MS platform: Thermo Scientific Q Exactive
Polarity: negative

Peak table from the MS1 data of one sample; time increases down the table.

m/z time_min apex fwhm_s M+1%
191.093 5.22 5.6e4 27 -
222.047 5.22 4.4e4 9 -
231.124 5.22 3.2e4 27 -
104.035 5.22 3.1e4 22 -
461.149 5.22 2.9e4 17 -
116.973 5.23 2.0e5 21 -
116.935 5.23 1.3e5 32 -
88.004 5.23 8.8e4 29 -
118.970 5.23 7.6e4 21 -
331.097 5.23 5.1e4 17 -
84.022 5.23 4.2e4 30 -
416.142 5.23 3.7e4 18 -
183.069 5.23 3.5e4 19 -
99.020 5.23 3.1e4 20 -
235.119 5.23 3.1e4 29 -
216.099 5.23 3.0e4 8 -
154.942 5.23 2.8e4 5 -
349.082 5.23 2.8e4 26 -
114.936 5.24 2.7e5 34 -
245.103 5.24 8.7e4 18 -
83.001 5.24 7.2e4 24 -
212.835 5.24 4.2e4 24 -
125.855 5.24 3.7e4 22 -
77.015 5.24 3.5e4 38 -
120.987 5.24 3.4e4 39 -
165.075 5.24 3.3e4 26 -
76.012 5.24 3.2e4 33 -
91.031 5.26 4.0e4 4 -
214.833 5.26 3.3e4 24 -
84.028 5.27 1.8e5 32 -
179.038 5.27 1.8e5 4 -
173.956 5.27 1.3e5 66 -
144.030 5.27 3.0e4 19 -
84.009 5.27 2.9e4 60 -
177.040 5.27 2.9e4 32 -
83.049 5.28 6.5e4 17 -
124.906 5.29 8.3e4 21 -
118.023 5.29 5.3e4 25 -
125.018 5.29 4.2e4 9 -
172.098 5.29 2.8e4 23 -
